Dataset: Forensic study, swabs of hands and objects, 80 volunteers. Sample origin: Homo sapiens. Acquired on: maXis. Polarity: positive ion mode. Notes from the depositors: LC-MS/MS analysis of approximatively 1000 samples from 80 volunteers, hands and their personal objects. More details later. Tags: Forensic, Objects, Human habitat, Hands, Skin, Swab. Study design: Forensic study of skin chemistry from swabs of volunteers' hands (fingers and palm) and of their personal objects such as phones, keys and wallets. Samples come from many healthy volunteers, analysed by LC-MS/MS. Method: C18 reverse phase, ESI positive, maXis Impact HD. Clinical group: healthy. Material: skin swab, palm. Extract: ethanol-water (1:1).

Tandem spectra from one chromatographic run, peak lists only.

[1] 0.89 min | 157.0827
Peak	mz	int
1	97.0274	22
2	110.0682	32
3	116.9871	27
4	117.0107	36
5	122.1624	7
6	124.0482	35
7	124.9989	45
8	129.1611	23
9	130.0709	17
10	130.0959	31
11	139.0771	16
12	141.0887	23
13	151.1997	26
14	157.0844	100

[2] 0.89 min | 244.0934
Peak	mz	int
1	86.0913	45
2	95.0834	54
3	99.9471	33
4	103.0814	33
5	112.9735	52
6	127.0529	60
7	142.0182	47
8	150.1358	59
9	157.9964	25
10	169.0656	55
11	180.0958	78
12	182.0834	53
13	185.0406	36
14	203.0375	47
15	207.0225	41
16	209.1445	37
17	217.0693	31
18	219.1891	49
19	223.0763	35
20	225.1145	40
21	227.0097	30
22	244.0954	100

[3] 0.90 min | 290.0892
Peak	mz	int
1	108.0927	41
2	114.0472	54
3	138.9998	34
4	142.0119	100
5	143.0125	55
6	147.0704	48
7	157.0832	30
8	160.0218	46
9	161.0217	48
10	174.1172	43
11	225.1126	90
12	230.1232	33
13	231.1406	38
14	244.0859	41
15	246.0496	41
16	251.0514	37
17	261.0421	29
18	262.0976	75
19	266.9886	36
20	275.0950	46
21	275.2531	44
22	280.0960	47

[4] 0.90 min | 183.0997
Peak	mz	int
1	97.9678	36
2	99.0409	20
3	100.9352	26
4	113.9638	58
5	116.9785	22
6	119.0624	26
7	123.0451	21
8	130.0278	20
9	140.0423	19
10	141.9580	88
11	143.0268	23
12	143.0563	21
13	150.0627	20
14	152.0727	44
15	156.1329	24
16	158.9724	19
17	159.9674	100
18	160.0293	20
19	161.0740	25
20	165.0916	36
21	177.9851	22
22	183.0986	82

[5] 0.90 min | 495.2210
Peak	mz	int
1	178.0342	30
2	232.0947	25
3	233.0971	25
4	243.9276	25
5	244.0798	65
6	246.9297	25
7	262.0963	100
8	263.0929	25
9	279.7069	26
10	280.1084	25
11	290.0847	61
12	292.0957	26
13	308.1032	31
14	317.0378	25
15	332.0999	31
16	374.1483	52
17	375.1425	38
18	449.2158	78
19	449.2726	30
20	449.3372	34
21	450.2145	30
22	460.2112	35

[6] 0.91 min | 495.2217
Peak	mz	int
1	156.9961	29
2	167.0736	26
3	169.0140	46
4	206.1284	25
5	213.0437	25
6	214.0792	31
7	228.0144	28
8	228.1194	35
9	244.0840	33
10	244.1576	35
11	262.0957	47
12	272.0833	27
13	290.0882	100
14	301.1376	30
15	331.1083	27
16	335.1756	31
17	347.1599	46
18	399.6738	29
19	449.2125	74
20	449.3044	33
21	450.2139	30
22	495.2151	30

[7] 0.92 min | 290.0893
Peak	mz	int
1	85.1020	41
2	107.0794	33
3	142.0207	44
4	157.0779	38
5	159.1036	38
6	160.0257	66
7	178.0358	34
8	225.1028	70
9	225.9628	47
10	227.1087	46
11	228.1705	49
12	232.0745	32
13	232.0992	43
14	234.0300	32
15	244.0791	43
16	250.0667	32
17	251.1020	35
18	262.1003	72
19	266.0995	39
20	272.0570	45
21	280.1037	34
22	290.0873	100

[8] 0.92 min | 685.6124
Peak	mz	int
1	87.0625	19
2	188.1238	18
3	206.1388	26
4	216.1100	16
5	225.0702	24
6	225.1074	100
7	226.1141	34
8	227.1002	29
9	228.1074	27
10	232.0844	18
11	243.0686	20
12	263.1011	27
13	290.0238	21
14	298.0766	30
15	358.1847	19
16	428.0634	16
17	435.1046	22
18	461.0436	20
19	479.1060	17
20	480.1769	28
21	485.1797	17
22	563.6447	18

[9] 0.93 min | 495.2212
Peak	mz	int
1	132.0373	21
2	178.0451	16
3	193.0653	16
4	206.1305	17
5	214.0702	20
6	214.0925	17
7	228.1151	15
8	244.0842	44
9	245.8286	15
10	262.0948	45
11	280.1008	39
12	288.0772	15
13	290.0916	36
14	291.0778	16
15	291.1252	15
16	308.1017	30
17	309.0927	32
18	327.6738	18
19	374.1442	27
20	448.4665	17
21	449.2127	100
22	450.2206	40

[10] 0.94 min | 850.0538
Peak	mz	int
1	196.8233	34
2	245.9689	26
3	254.2430	28
4	285.0151	28
5	324.9303	32
6	346.0090	28
7	350.0997	29
8	360.0182	31
9	429.1047	32
10	430.0977	37
11	440.0573	38
12	521.1026	26
13	543.9565	34
14	628.6200	30
15	656.9579	28
16	657.3095	27
17	665.1201	30
18	693.9983	27
19	807.9890	81
20	808.0044	100
21	808.9959	79
22	809.0977	27

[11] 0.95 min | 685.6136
Peak	mz	int
1	188.0327	11
2	188.0655	11
3	188.1163	11
4	212.0439	12
5	213.0873	10
6	225.1110	100
7	226.1093	23
8	228.1075	11
9	229.0362	13
10	245.0873	13
11	262.0937	12
12	351.8388	12
13	434.0646	11
14	449.2148	13
15	452.2126	12
16	461.0865	10
17	473.1808	11
18	476.5381	11
19	485.1743	26
20	485.2055	15
21	509.5010	10
22	621.2305	10

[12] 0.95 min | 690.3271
Peak	mz	int
1	228.1227	17
2	230.0421	15
3	233.1035	15
4	241.8831	13
5	244.0815	27
6	245.0889	17
7	262.0909	43
8	305.0450	15
9	356.0800	14
10	374.1484	25
11	375.1583	16
12	386.1276	13
13	415.1331	14
14	449.2155	28
15	450.2070	24
16	451.2112	15
17	465.1763	14
18	485.1921	100
19	486.2023	29
20	487.1895	45
21	488.2082	13
22	544.6559	13

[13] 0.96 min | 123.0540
Peak	mz	int
1	79.0165	16
2	88.0239	8
3	89.0283	15
4	91.0252	16
5	100.0274	17
6	100.0723	2
7	102.0366	9
8	105.0708	11
9	111.0359	14
10	113.9559	14
11	123.0532	100

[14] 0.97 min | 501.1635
Peak	mz	int
1	76.0792	32
2	158.7994	34
3	185.0189	36
4	188.1254	87
5	228.1193	100
6	229.0448	36
7	230.0437	61
8	258.0253	35
9	260.0569	76
10	278.0599	29
11	293.1056	30
12	296.0426	61
13	297.0256	28
14	297.2530	32
15	314.1313	29
16	353.0997	28
17	396.7101	32
18	436.8764	30
19	464.9098	32
20	465.1986	51
21	465.2827	33
22	466.2137	34

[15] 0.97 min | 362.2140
Peak	mz	int
1	157.0844	78
2	158.0838	15
3	163.0739	25
4	203.1763	15
5	206.1310	19
6	209.0179	21
7	226.2854	15
8	226.9886	12
9	228.1195	100
10	228.2152	7
11	228.9185	13
12	229.1231	18
13	230.1201	28
14	250.0856	27
15	251.0986	24
16	262.0805	17
17	262.1031	20
18	305.0584	21
19	319.0868	18
20	342.1845	19
21	343.0309	27
22	352.2336	15

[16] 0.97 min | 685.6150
Peak	mz	int
1	188.1264	17
2	205.1105	13
3	225.1095	100
4	225.1535	13
5	226.1140	16
6	244.0797	17
7	260.0666	13
8	261.0003	16
9	289.0594	13
10	293.0511	15
11	370.2086	16
12	384.0244	13
13	397.1062	20
14	400.1225	13
15	427.0969	14
16	434.2213	13
17	449.2223	14
18	485.1982	24
19	564.6449	13
20	585.0384	21
21	597.9175	13
22	677.9407	13

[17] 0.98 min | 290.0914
Peak	mz	int
1	113.0706	29
2	132.0370	29
3	141.0815	28
4	143.1052	30
5	154.9427	34
6	178.0455	28
7	184.1357	30
8	186.0775	30
9	187.0278	26
10	214.0755	26
11	215.0763	24
12	224.9506	31
13	225.1140	100
14	229.1230	25
15	232.0819	26
16	233.1607	69
17	244.0896	74
18	245.0868	25
19	262.1034	61
20	263.1064	27
21	271.2309	25
22	290.0927	50

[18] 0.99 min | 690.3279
Peak	mz	int
1	206.1452	12
2	215.0734	25
3	227.1028	13
4	244.0814	23
5	245.0870	18
6	262.0873	27
7	278.0634	16
8	280.0966	12
9	298.1159	13
10	299.0571	12
11	319.1487	13
12	374.1419	36
13	375.1654	20
14	376.1471	19
15	392.1697	17
16	449.2145	36
17	450.2177	15
18	465.1847	18
19	485.1942	100
20	486.1929	23
21	487.1970	35
22	487.4256	12

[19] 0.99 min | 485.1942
Peak	mz	int
1	119.8728	39
2	120.0796	55
3	186.0748	35
4	196.0706	37
5	206.1337	34
6	206.1537	33
7	214.0649	35
8	225.0341	36
9	225.1047	35
10	228.1186	35
11	244.0907	52
12	245.0949	38
13	246.0868	37
14	262.0954	100
15	279.1650	36
16	280.1046	34
17	358.0927	34
18	374.1537	43
19	431.2065	54
20	449.2143	56
21	451.1934	37
22	485.1909	74

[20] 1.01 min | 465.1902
Peak	mz	int
1	120.0645	60
2	138.0592	67
3	170.1140	65
4	170.9967	74
5	182.0190	64
6	188.0025	85
7	198.0996	81
8	210.0971	61
9	225.1178	60
10	229.1352	65
11	230.0780	65
12	231.0621	67
13	243.0560	69
14	245.0186	86
15	260.0634	64
16	260.0743	100
17	262.0581	66
18	306.1045	65
19	325.7439	99
20	331.1044	71
21	335.1290	71
22	465.1856	69

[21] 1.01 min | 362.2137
Peak	mz	int
1	157.0897	53
2	158.0898	17
3	164.0705	20
4	180.0958	23
5	201.1188	15
6	206.1311	22
7	221.1625	20
8	225.1088	33
9	225.1357	27
10	228.1175	100
11	229.1184	54
12	230.0419	30
13	240.1946	27
14	243.1304	22
15	258.0925	12
16	306.0280	20
17	315.0976	17
18	319.1118	16
19	343.2225	25
20	344.0922	23
21	345.1495	27
22	360.1763	23

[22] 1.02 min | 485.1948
Peak	mz	int
1	206.1335	33
2	214.0763	58
3	228.1340	42
4	243.0839	41
5	244.0816	55
6	245.0795	33
7	249.0710	39
8	251.0766	36
9	252.0793	36
10	262.0965	63
11	263.0857	36
12	268.0681	32
13	279.1202	35
14	280.0927	42
15	283.1211	41
16	290.1015	33
17	298.0820	33
18	301.0718	33
19	318.0899	36
20	382.1764	45
21	449.2156	100
22	485.2015	51

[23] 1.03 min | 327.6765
Peak	mz	int
1	115.0748	7
2	160.0870	6
3	163.9813	5
4	174.0856	6
5	183.0851	6
6	188.1275	18
7	189.1270	7
8	201.1017	6
9	205.0358	5
10	206.1418	7
11	214.0710	12
12	223.0583	6
13	225.1115	100
14	225.1504	7
15	225.9057	5
16	226.1095	8
17	232.0888	6
18	244.0829	8
19	262.0975	9
20	267.2678	5
21	291.1959	6
22	327.6763	15

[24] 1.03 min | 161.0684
Peak	mz	int
1	84.9625	70
2	97.0998	27
3	103.0713	39
4	109.0132	32
5	113.9644	53
6	114.0132	20
7	114.0491	31
8	115.0898	42
9	117.9846	24
10	122.0218	36
11	125.0952	38
12	125.9863	46
13	131.9753	31
14	135.1387	10
15	141.9585	100
16	143.9959	23
17	150.0660	51
18	152.0636	38
19	152.1004	23
20	161.0669	38

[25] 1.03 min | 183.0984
Peak	mz	int
1	97.9682	43
2	102.0968	18
3	109.0963	19
4	113.9589	21
5	123.0480	20
6	125.0576	20
7	129.0481	18
8	137.0123	19
9	141.9558	59
10	142.9649	28
11	146.0427	19
12	151.9730	21
13	152.0671	59
14	154.8388	22
15	159.9717	31
16	161.0708	59
17	163.0665	21
18	167.1453	19
19	170.0828	20
20	170.1256	27
21	177.9757	20
22	183.0983	100

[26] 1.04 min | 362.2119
Peak	mz	int
1	92.9244	16
2	155.1457	21
3	157.0839	13
4	187.0306	11
5	187.0849	14
6	189.2063	18
7	199.0379	18
8	206.1423	15
9	215.0967	22
10	225.1155	22
11	228.1184	100
12	229.1333	15
13	230.1291	16
14	232.0674	15
15	247.0764	12
16	252.1106	20
17	268.1036	16
18	280.9315	12
19	306.0659	17
20	333.0059	14
21	348.4272	15
22	360.1005	13

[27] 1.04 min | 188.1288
Peak	mz	int
1	84.9662	36
2	87.0772	36
3	95.0423	47
4	101.0230	36
5	114.0917	42
6	118.0657	31
7	144.0007	39
8	144.0854	26
9	144.1033	45
10	145.0809	30
11	146.0235	34
12	146.0561	100
13	147.0679	33
14	163.9635	33
15	166.9012	50
16	170.1113	47
17	173.0459	43
18	181.9491	27

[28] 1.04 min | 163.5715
Peak	mz	int
1	95.0501	36
2	113.0326	25
3	117.0214	19
4	118.0537	19
5	123.0428	14
6	124.0348	21
7	129.0549	25
8	130.0323	22
9	132.0507	22
10	139.0020	15
11	140.9824	16
12	141.0554	40
13	141.1122	15
14	142.1224	14
15	143.0568	17
16	149.0562	22
17	150.0358	17
18	150.0626	15
19	152.0648	100
20	152.1069	21
21	153.0728	26
22	161.0719	19

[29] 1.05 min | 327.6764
Peak	mz	int
1	95.0461	4
2	104.0705	4
3	117.0922	4
4	142.0251	4
5	143.0123	4
6	149.0536	4
7	157.0729	4
8	160.0190	4
9	169.0162	4
10	170.1345	5
11	175.8972	5
12	177.1121	4
13	180.0528	4
14	183.0914	5
15	188.1284	12
16	189.1334	4
17	214.0773	6
18	225.1113	100
19	226.1161	15
20	244.0874	8
21	262.0936	13
22	268.0578	4

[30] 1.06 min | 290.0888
Peak	mz	int
1	127.0751	49
2	139.0019	54
3	139.0487	50
4	142.0203	99
5	157.0804	52
6	160.0215	50
7	178.0382	58
8	201.0620	57
9	205.9937	65
10	213.1215	53
11	221.0261	62
12	225.1147	100
13	226.0788	48
14	226.1206	57
15	228.1068	50
16	232.0901	57
17	234.0902	58
18	251.1612	63
19	262.0937	90
20	263.0923	48
21	275.1010	43
22	280.1091	49
